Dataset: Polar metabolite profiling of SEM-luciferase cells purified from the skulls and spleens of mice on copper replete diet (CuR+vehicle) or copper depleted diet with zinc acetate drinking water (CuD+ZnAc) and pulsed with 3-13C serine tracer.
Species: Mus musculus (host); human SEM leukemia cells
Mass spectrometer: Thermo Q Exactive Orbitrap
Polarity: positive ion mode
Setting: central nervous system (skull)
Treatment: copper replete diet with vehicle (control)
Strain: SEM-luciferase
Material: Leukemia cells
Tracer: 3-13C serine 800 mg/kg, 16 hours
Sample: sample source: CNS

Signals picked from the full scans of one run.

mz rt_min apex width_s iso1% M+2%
126.054 9.08 2.2e5 14 - -
378.971 9.10 6.0e5 11 - -
164.073 9.10 4.4e5 13 - -
380.970 9.10 4.1e5 13 - -
309.117 9.10 3.6e5 21 - -
328.111 9.10 3.6e5 15 - -
560.045 9.10 3.4e5 11 - -
155.010 9.10 2.5e5 15 - -
400.284 9.10 2.0e5 15 - -
410.352 9.12 5.7e5 280 - -
540.040 9.12 4.7e5 16 - -
394.961 9.12 4.2e5 15 - -
438.353 9.12 3.9e5 52 - -
317.071 9.12 3.4e5 15 - -
290.018 9.12 2.8e5 18 - -
677.050 9.12 2.7e5 11 - -
426.346 9.12 2.3e5 30 - -
300.092 9.12 2.1e5 6 - -
548.972 9.12 2.1e5 9 - -
358.106 9.12 2.1e5 7 - -
221.000 9.12 1.9e5 11 - -
164.066 9.12 1.6e5 11 - -
376.974 9.14 1.1e6 13 - -
164.055 9.14 4.4e5 21 - -
482.168 9.14 2.4e5 15 - -
292.104 9.14 2.2e5 15 - -
144.138 9.14 2.0e5 23 - -
138.091 9.14 2.0e5 30 - -
251.179 9.14 1.9e5 9 - -
463.063 9.14 1.8e5 7 - -
354.971 9.14 1.7e5 16 - -
506.223 9.14 1.7e5 9 - -
250.087 9.15 9.0e5 37 - -
321.040 9.15 3.5e5 10 - -
216.982 9.15 3.1e5 15 - -
312.103 9.15 2.5e5 159 - -
723.479 9.15 2.5e5 17 - -
708.480 9.15 2.3e5 21 - -
184.091 9.15 1.9e5 14 - -
97.028 9.17 4.7e5 7 - -
330.032 9.17 3.8e5 11 - -
843.099 9.17 3.1e5 8 - -
249.057 9.17 2.8e5 22 - -
272.010 9.17 2.4e5 18 - -
119.085 9.17 2.1e5 28 - -
521.996 9.17 1.8e5 8 - -
274.989 9.17 1.5e5 13 - -
511.064 9.19 1.2e6 14 21 -
198.036 9.19 6.8e5 15 - -
238.088 9.19 4.3e5 11 - -
470.977 9.19 3.8e5 45 - -
829.073 9.19 3.3e5 10 - -
263.047 9.19 3.2e5 15 - -
117.102 9.19 2.6e5 32 - -
250.982 9.19 2.3e5 31 - -
273.246 9.19 2.0e5 11 - -
932.070 9.21 6.4e5 10 - -
497.027 9.21 4.2e5 9 - -
371.978 9.21 3.5e5 15 - -
246.110 9.21 3.1e5 20 - -
351.135 9.21 2.8e5 13 - -
182.080 9.21 2.6e5 101 - -
264.040 9.21 2.3e5 28 - -
621.998 9.21 2.1e5 7 - -
533.048 9.21 2.1e5 10 - -
144.157 9.21 2.0e5 8 - -
411.355 9.21 1.9e5 14 - -
322.030 9.21 1.7e5 11 - -
522.102 9.23 9.3e5 11 23 -
187.070 9.23 4.2e5 14 - -
264.032 9.23 3.5e5 11 - -
472.067 9.23 2.8e5 15 - -
453.028 9.23 2.4e5 9 - -
180.101 9.23 2.2e5 28 - -
177.058 9.23 2.0e5 24 - -
343.279 9.23 1.9e5 8 - -
468.360 9.23 1.5e5 10 - -
270.093 9.25 6.5e5 17 - -
184.007 9.25 5.8e5 11 - -
813.118 9.25 3.5e5 9 - -
782.009 9.25 3.3e5 9 - -
110.034 9.25 2.9e5 6 - -
361.035 9.27 1.0e6 14 - -
213.014 9.27 4.3e5 17 - -
420.309 9.27 3.9e5 59 - -
858.073 9.27 3.9e5 9 - -
205.080 9.27 3.3e5 26 - -
172.071 9.27 3.3e5 14 - -
600.016 9.27 2.9e5 11 - -
297.123 9.27 2.8e5 23 - -
663.072 9.27 2.5e5 6 - -
146.026 9.27 2.4e5 11 - -
178.070 9.27 2.4e5 30 - -
774.022 9.27 2.2e5 8 - -
777.014 9.27 2.2e5 9 - -
509.010 9.27 2.1e5 16 - -
96.044 9.27 1.8e5 11 - -
347.009 9.29 1.1e6 13 - -
97.028 9.29 9.9e5 14 - -
766.067 9.29 9.8e5 8 35 -
350.996 9.29 8.2e5 13 - -
916.116 9.29 7.4e5 10 46 -
393.083 9.29 3.7e5 11 - -
174.997 9.29 2.3e5 15 - -
227.063 9.29 2.2e5 11 - -
184.099 9.29 1.9e5 9 - -
256.088 9.31 1.2e6 31 - -
465.963 9.31 5.5e5 14 - -
877.018 9.31 3.8e5 10 - -
680.447 9.31 3.8e5 176 - -
158.044 9.31 3.0e5 21 - -
363.037 9.31 2.9e5 18 - -
721.473 9.33 1.2e6 180 - -
247.087 9.33 5.8e5 16 - -
192.031 9.33 5.5e5 18 - -
491.003 9.33 5.4e5 16 - -
337.026 9.33 5.0e5 13 - -
641.999 9.33 4.6e5 14 49 -
302.075 9.33 4.6e5 17 - -
162.112 9.33 3.8e5 62 - -
232.125 9.33 3.4e5 16 - -
380.148 9.33 3.0e5 29 - -
342.053 9.33 2.9e5 13 - -
411.141 9.33 2.8e5 23 - -
508.076 9.33 2.7e5 15 - -
570.423 9.33 2.4e5 20 - -
505.980 9.33 2.2e5 9 - -
442.338 9.33 2.1e5 36 - -
370.033 9.33 2.0e5 10 - -
209.152 9.33 2.0e5 47 - -
216.193 9.33 1.9e5 9 - -
762.559 9.33 1.8e5 9 - -
184.050 9.33 1.8e5 13 - -
248.071 9.33 1.7e5 13 - -
255.200 9.33 1.7e5 13 - -
790.590 9.33 1.7e5 17 - -
114.110 9.33 1.6e5 8 - -
107.008 9.33 1.5e5 6 - -
132.065 9.35 9.5e5 42 - -
296.053 9.35 9.1e5 13 - -
612.072 9.35 3.9e5 15 - -
639.038 9.35 3.8e5 9 - -
832.008 9.35 2.7e5 7 - -
438.195 9.35 2.6e5 26 - -
118.065 9.35 2.6e5 23 - -
946.125 9.35 2.2e5 6 - -
140.070 9.35 2.2e5 49 - -
358.081 9.35 2.2e5 26 - -
185.091 9.35 2.0e5 16 - -
196.060 9.35 2.0e5 10 - -
198.184 9.35 1.9e5 21 - -
932.101 9.35 1.7e5 6 - -
71.938 9.35 1.7e5 29 - -
242.061 9.35 1.5e5 9 - -
142.086 9.35 1.3e5 22 - -
260.045 9.37 1.0e6 11 - -
791.123 9.37 5.3e5 11 38 -
572.034 9.37 3.5e5 10 - -
646.010 9.37 3.2e5 10 - -
141.018 9.37 2.8e5 26 - -
198.075 9.37 2.5e5 42 - -
471.971 9.37 2.4e5 15 - -
129.018 9.37 2.3e5 36 - -
290.259 9.37 2.2e5 34 - -
650.434 9.37 1.6e5 9 - -
156.987 9.37 1.6e5 6 - -
310.101 9.38 6.1e5 36 - -
755.110 9.38 3.7e5 10 - -
652.018 9.38 3.0e5 9 - -
263.068 9.38 2.4e5 10 - -
71.938 9.38 1.9e5 62 - -
378.062 9.38 1.9e5 11 - -
340.012 9.38 1.6e5 9 - -
168.065 9.40 8.7e5 14 - -
262.096 9.40 4.5e5 15 - -
187.079 9.40 4.4e5 13 - -
446.069 9.40 4.3e5 17 - -
132.101 9.40 2.8e5 41 - -
319.111 9.40 2.6e5 9 - -
158.080 9.40 2.3e5 16 - -
236.994 9.40 2.2e5 15 - -
222.109 9.40 2.0e5 15 - -
214.069 9.40 1.9e5 13 - -
358.351 9.40 1.4e5 13 - -
255.058 9.42 8.6e5 13 - -
126.054 9.42 4.5e5 14 - -
257.036 9.42 3.8e5 15 - -
844.408 9.42 3.7e5 26 - -
174.039 9.42 3.6e5 22 - -
255.002 9.42 3.0e5 18 - -
179.063 9.42 2.2e5 7 - -
289.045 9.42 2.1e5 29 - -
142.122 9.42 1.6e5 13 - -
758.538 9.42 1.6e5 10 - -
360.097 9.44 1.2e6 17 15 -
239.027 9.44 6.8e5 11 - -
365.050 9.44 5.0e5 13 - -
428.059 9.44 4.7e5 17 - -
278.077 9.44 3.8e5 13 - -
460.177 9.44 3.5e5 120 - -
